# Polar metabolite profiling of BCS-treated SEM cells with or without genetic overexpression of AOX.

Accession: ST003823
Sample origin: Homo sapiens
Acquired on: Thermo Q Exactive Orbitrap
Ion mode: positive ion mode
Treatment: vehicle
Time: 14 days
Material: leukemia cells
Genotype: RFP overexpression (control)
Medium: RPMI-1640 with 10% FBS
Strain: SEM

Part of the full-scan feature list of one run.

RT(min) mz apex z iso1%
2.22 191.143 2.0e5 - -
2.22 491.038 1.7e5 - -
2.22 300.288 1.4e5 - -
2.25 223.153 4.7e5 - -
2.25 517.119 3.4e5 - -
2.25 432.308 3.0e5 - -
2.25 273.216 2.7e5 - -
2.25 450.319 2.4e5 - -
2.25 499.098 2.2e5 - -
2.25 267.180 1.7e5 - -
2.25 196.118 1.6e5 - -
2.25 184.112 1.3e5 - -
2.25 123.099 1.2e5 - -
2.25 187.096 9.5e4 - -
2.27 165.102 2.7e5 - -
2.27 208.112 2.0e5 - -
2.27 200.128 1.7e5 - -
2.27 158.117 1.7e5 - -
2.27 210.133 1.6e5 - -
2.27 225.196 1.5e5 - -
2.27 185.128 1.4e5 - -
2.27 128.070 1.3e5 - -
2.27 166.122 1.0e5 - -
2.30 451.061 4.5e5 - -
2.30 249.134 4.5e5 - -
2.30 251.175 4.4e5 - -
2.30 165.112 3.2e5 - -
2.30 288.227 3.2e5 - -
2.30 518.003 2.2e5 - -
2.30 149.132 2.0e5 - -
2.30 219.112 1.9e5 - -
2.30 253.164 1.9e5 - -
2.30 340.210 1.6e5 - -
2.30 107.070 1.1e5 - -
2.30 207.123 9.8e4 - -
2.32 233.124 6.3e5 - -
2.32 357.236 5.7e5 - -
2.32 179.127 5.2e5 - -
2.32 313.966 5.0e5 - -
2.32 260.185 4.7e5 - -
2.32 265.164 3.5e5 - -
2.32 219.056 3.3e5 - -
2.32 156.138 2.6e5 - -
2.32 186.112 2.4e5 - -
2.32 298.163 2.4e5 - -
2.32 246.169 2.2e5 - -
2.32 135.117 2.0e5 - -
2.32 227.211 1.8e5 - -
2.32 152.107 1.8e5 - -
2.32 155.117 1.7e5 - -
2.32 168.101 1.5e5 - -
2.32 260.148 1.3e5 - -
2.32 202.086 1.3e5 - -
2.32 235.117 1.3e5 - -
2.32 154.122 1.1e5 - -
2.32 213.123 1.0e5 - -
2.32 137.059 1.0e5 - -
2.32 280.153 9.4e4 - -
2.32 298.127 8.6e4 - -
2.35 262.150 5.7e5 - -
2.35 196.096 5.7e5 - -
2.35 367.003 5.6e5 - -
2.35 170.154 5.2e5 - -
2.35 174.148 5.0e5 - -
2.35 242.174 4.9e5 - -
2.35 195.076 4.4e5 - -
2.35 251.148 3.2e5 - -
2.35 343.111 2.5e5 - -
2.35 216.123 2.4e5 - -
2.35 209.138 2.3e5 - -
2.35 156.080 2.3e5 - -
2.35 142.122 1.9e5 - -
2.35 185.117 1.9e5 - -
2.35 215.138 1.9e5 - -
2.35 244.154 1.7e5 - -
2.35 153.102 1.7e5 - -
2.35 304.108 1.7e5 - -
2.35 136.075 1.5e5 - -
2.35 125.107 1.5e5 - -
2.35 160.133 1.4e5 - -
2.35 284.132 1.4e5 - -
2.35 156.102 1.3e5 - -
2.35 126.091 1.3e5 - -
2.35 226.143 1.2e5 - -
2.35 166.086 1.1e5 - -
2.35 140.107 1.1e5 - -
2.35 274.164 1.0e5 - -
2.35 201.112 1.0e5 - -
2.35 212.128 9.4e4 - -
2.37 177.112 5.2e5 - -
2.37 470.066 3.8e5 1 38
2.37 184.133 3.7e5 - -
2.37 341.168 3.1e5 - -
2.37 137.071 2.5e5 - -
2.37 183.112 2.4e5 - -
2.37 194.117 1.6e5 - -
2.37 761.984 9.7e4 - -
2.40 283.029 2.6e5 - -
2.40 128.143 1.6e5 - -
2.40 119.089 8.6e4 - -
2.42 213.087 1.9e5 - -
2.42 211.045 1.1e5 - -
2.42 250.050 8.9e4 - -
2.42 195.115 8.3e4 - -
2.42 299.003 5.7e4 - -
2.42 97.065 5.0e4 - -
2.45 231.170 1.2e5 - -
2.45 722.503 6.4e4 - -
2.45 152.128 5.8e4 - -
2.45 194.081 4.8e4 - -
2.47 234.076 2.8e5 - -
2.47 240.180 7.4e4 - -
2.47 248.169 7.3e4 - -
2.47 290.093 6.9e4 - -
2.47 648.458 5.8e4 - -
2.47 725.551 5.7e4 - -
2.47 824.645 4.8e4 - -
2.50 139.123 2.4e5 - -
2.50 297.133 7.6e4 - -
2.52 139.086 2.4e5 - -
2.52 281.139 5.5e4 - -
2.55 214.107 1.6e5 - -
2.55 199.096 1.2e5 - -
2.55 190.097 9.2e4 - -
2.55 270.096 8.7e4 - -
2.55 172.071 5.4e4 - -
2.55 261.047 5.0e4 - -
2.55 326.252 4.4e4 - -
2.57 181.026 4.5e5 - -
2.57 121.076 3.1e5 - -
2.57 124.075 2.8e5 - -
2.57 532.439 2.2e5 - -
2.57 198.052 1.4e5 - -
2.57 256.092 1.3e5 - -
2.57 154.044 1.1e5 - -
2.57 227.175 9.2e4 - -
2.57 222.052 8.5e4 - -
2.57 206.138 7.9e4 - -
2.57 537.165 7.5e4 - -
2.57 160.075 6.5e4 - -
2.57 158.081 5.7e4 - -
2.57 233.174 5.6e4 - -
2.57 297.107 5.4e4 - -
2.57 360.361 5.3e4 - -
2.60 172.096 2.3e5 - -
2.60 169.097 2.2e5 - -
2.60 169.133 1.4e5 - -
2.60 123.091 8.5e4 - -
2.60 187.144 5.2e4 - -
2.60 210.112 4.7e4 - -
2.62 681.475 8.0e4 - -
2.62 294.226 5.5e4 - -
2.62 239.078 5.2e4 - -
2.62 221.138 4.4e4 - -
2.65 123.099 8.2e4 - -
2.65 258.096 6.3e4 - -
2.65 211.107 4.9e4 - -
2.65 531.407 4.8e4 - -
2.65 89.107 4.6e4 - -
2.65 211.132 4.5e4 - -
2.65 127.086 4.0e4 - -
2.67 184.112 8.2e4 - -
2.67 256.227 5.5e4 - -
2.67 311.185 5.2e4 - -
2.70 299.950 5.4e4 - -
2.70 350.106 4.6e4 - -
2.72 208.015 4.0e5 - -
2.72 127.050 2.8e5 - -
2.72 129.102 2.1e5 - -
2.72 210.013 1.2e5 - -
2.72 196.154 6.7e4 - -
2.72 151.102 5.4e4 - -
2.72 330.007 5.3e4 - -
2.72 431.382 5.2e4 - -
2.72 187.082 4.9e4 - -
2.75 89.059 5.6e5 - -
2.75 332.330 4.1e5 1 19
2.75 100.075 2.6e5 - -
2.75 188.055 2.1e5 - -
2.75 243.054 1.9e5 - -
2.75 229.070 8.2e4 - -
2.75 194.080 6.5e4 - -
2.75 110.060 5.8e4 - -
2.75 227.211 5.0e4 - -
2.75 263.041 5.0e4 - -
2.75 506.255 4.8e4 - -
2.75 213.112 4.8e4 - -
2.75 116.107 4.8e4 - -
2.77 170.044 4.4e5 - -
2.77 125.071 2.0e5 - -
2.77 313.102 1.5e5 - -
2.77 228.047 9.5e4 - -
2.77 539.168 5.9e4 - -
2.77 179.081 5.6e4 - -
2.77 184.038 5.4e4 - -
2.77 400.252 4.3e4 - -
2.80 366.073 5.8e5 1 15
2.80 124.063 5.6e5 - -
2.80 284.933 1.1e5 - -
2.80 116.016 5.9e4 - -
2.80 95.060 4.5e4 - -
2.82 241.059 4.3e5 - -
2.82 130.086 3.9e5 - -
2.82 410.040 1.9e5 - -
2.82 202.143 1.5e5 - -
2.82 165.048 1.2e5 - -
2.82 214.071 8.1e4 - -
2.82 112.075 6.6e4 - -
2.82 300.143 5.7e4 - -
2.82 257.076 5.6e4 - -
2.82 365.205 4.9e4 - -
2.82 283.078 4.4e4 - -
2.85 268.960 5.1e5 - -
2.85 568.988 2.0e5 - -
2.85 434.332 7.2e4 - -
2.85 136.100 5.8e4 - -
2.85 159.149 5.7e4 - -
2.85 155.117 5.2e4 - -
2.85 171.076 4.9e4 - -
2.85 167.033 4.0e4 - -
2.85 294.053 4.0e4 - -
2.87 299.086 1.4e5 - -
2.87 131.081 9.3e4 - -
2.87 206.066 8.3e4 - -
2.87 164.143 6.8e4 - -
2.87 438.376 5.9e4 - -
2.87 235.153 5.7e4 - -
2.87 256.081 4.2e4 - -
2.87 301.065 4.1e4 - -
2.90 298.095 4.3e5 1 14
2.90 86.060 1.1e5 - -
2.90 347.079 9.9e4 - -
2.90 202.107 6.9e4 - -
2.90 189.196 6.8e4 - -
2.90 321.067 6.1e4 - -
2.90 255.074 5.0e4 - -
2.90 115.050 4.8e4 - -
2.90 611.178 3.8e4 - -
2.92 152.047 3.4e5 - -
2.92 296.097 3.4e5 - -
2.92 213.087 2.4e5 - -
2.92 433.029 7.2e4 - -
2.92 314.179 7.1e4 - -
2.92 157.097 6.5e4 - -
2.92 114.055 4.8e4 - -
2.92 157.086 4.7e4 - -
2.95 265.070 2.6e5 - -
2.95 157.170 2.2e5 - -
2.95 197.044 1.7e5 - -
2.95 144.065 8.7e4 - -
2.95 96.044 7.6e4 - -
2.95 72.044 7.2e4 - -
2.95 514.930 7.1e4 - -
2.95 199.107 6.0e4 - -
2.95 213.148 5.7e4 - -
2.95 182.092 5.5e4 - -
2.95 115.123 5.1e4 - -
2.95 524.096 4.7e4 - -
2.98 190.097 3.6e5 - -
2.98 208.154 2.8e5 - -
2.98 202.180 2.8e5 - -
2.98 74.060 2.5e5 - -
2.98 128.051 2.3e5 - -
2.98 132.065 1.0e5 - -
2.98 195.076 7.8e4 - -
2.98 247.087 7.2e4 - -
2.98 276.195 7.0e4 - -
2.98 174.076 6.7e4 - -
2.98 99.055 5.8e4 - -
2.98 384.294 5.2e4 - -
2.98 277.200 5.0e4 - -
2.98 431.382 4.7e4 - -
3.00 118.050 3.0e5 - -
3.00 137.071 2.5e5 - -
3.00 113.071 1.5e5 - -
3.00 278.074 1.2e5 - -
3.00 166.091 8.0e4 - -
3.00 166.090 7.1e4 - -
3.00 217.093 5.9e4 - -
3.00 89.071 5.9e4 - -
3.00 283.189 5.3e4 - -
3.00 127.055 4.9e4 - -
3.00 219.174 4.2e4 - -
3.00 227.164 3.9e4 - -
3.03 444.378 1.4e5 - -
3.03 166.104 6.3e4 - -
3.03 328.010 5.7e4 - -
3.03 388.252 4.6e4 - -
3.03 207.137 4.3e4 - -
3.03 283.174 4.2e4 - -
3.05 158.117 5.7e5 1 8
3.05 83.060 5.0e5 - -
3.05 355.062 1.8e5 - -
3.05 139.086 1.7e5 - -
3.05 214.143 5.6e4 - -
3.05 291.252 4.7e4 - -
3.05 110.060 4.6e4 - -
3.08 233.914 4.8e5 - -
3.08 235.912 4.1e5 - -
3.08 200.055 2.2e5 - -
3.08 248.077 1.7e5 - -
3.08 271.092 1.4e5 - -
3.08 237.911 9.5e4 - -
3.08 90.055 9.4e4 - -
3.08 150.074 8.9e4 - -
3.08 134.081 8.4e4 - -
3.08 412.036 8.1e4 - -
3.08 162.008 7.5e4 - -
3.08 105.953 6.7e4 - -
3.08 353.934 6.1e4 - -
3.08 180.065 5.6e4 - -
3.08 762.988 5.3e4 - -
3.08 355.979 5.2e4 - -
3.08 197.117 4.9e4 - -
3.08 140.107 4.9e4 - -
3.08 75.055 4.7e4 - -
3.10 159.185 8.6e4 - -
3.10 294.115 5.5e4 - -
3.10 185.164 3.8e4 - -
3.13 216.050 7.8e4 - -
3.13 121.966 7.7e4 - -
3.13 482.403 5.0e4 - -
3.13 218.138 4.0e4 - -
3.15 232.117 1.9e5 - -
3.15 475.072 1.9e5 1 23
3.15 190.107 1.8e5 - -
3.15 203.175 1.6e5 - -
3.15 103.955 1.5e5 - -
3.15 761.984 1.5e5 - -
3.15 169.133 9.5e4 - -
3.15 235.059 6.6e4 - -
3.15 218.081 6.4e4 - -
3.15 213.123 4.2e4 - -
3.15 81.044 4.0e4 - -
3.18 167.092 2.0e5 - -
3.18 504.887 8.0e4 - -
3.18 399.062 7.9e4 - -
3.18 215.138 6.1e4 - -
3.18 174.204 5.8e4 - -
3.20 253.081 7.6e4 - -
3.20 693.986 6.6e4 - -
3.20 214.107 4.0e4 - -
3.23 455.176 1.5e5 - -
3.23 204.086 6.2e4 - -
3.25 246.169 5.4e5 1 15
3.25 104.070 5.3e5 - -
3.25 142.122 3.6e5 - -
3.25 136.087 2.9e5 - -
3.25 124.112 1.8e5 - -
3.25 170.092 1.7e5 - -
3.25 156.065 1.6e5 - -
3.25 472.913 1.1e5 - -
3.25 499.881 1.1e5 - -
3.25 120.065 1.1e5 - -
3.25 263.095 8.2e4 - -
3.25 138.055 7.6e4 - -
3.25 141.066 7.5e4 - -
3.25 286.127 7.4e4 - -
3.25 631.023 7.2e4 - -
3.25 142.061 5.8e4 - -
3.25 173.092 5.8e4 - -
3.28 188.128 4.8e5 - -
3.28 247.166 3.2e5 - -
3.28 250.093 1.5e5 - -
3.28 97.076 1.1e5 - -
3.28 188.091 7.6e4 - -
3.28 133.101 5.1e4 - -
3.28 213.112 4.9e4 - -
3.28 448.348 4.3e4 - -
3.28 394.350 4.0e4 - -
3.28 538.163 3.8e4 - -
3.30 313.102 3.0e5 1 16
3.30 500.874 1.3e5 - -
3.30 942.811 1.1e5 1 36
3.30 626.008 7.3e4 - -
3.30 537.020 6.1e4 - -
3.30 200.091 5.7e4 - -
3.30 164.067 5.5e4 - -
3.30 932.827 5.0e4 - -
3.30 165.091 4.8e4 - -
3.30 648.457 4.7e4 - -
3.33 498.878 6.0e5 - -
3.33 594.039 2.7e5 1 31
3.33 662.017 1.5e5 - -
3.33 253.128 1.2e5 - -
3.33 187.071 9.6e4 - -
3.33 148.097 8.0e4 - -
3.33 98.984 8.0e4 - -
3.33 135.080 7.8e4 - -
3.33 290.122 6.6e4 - -
3.33 152.128 4.5e4 - -
3.33 294.205 4.4e4 - -
3.33 297.241 4.4e4 - -
3.35 240.086 4.4e5 1 15
3.35 243.111 1.6e5 - -
3.35 721.501 1.1e5 1 55
3.35 926.817 8.4e4 - -
3.35 600.058 8.0e4 - -
3.35 383.215 7.4e4 - -
3.35 97.651 7.2e4 - -
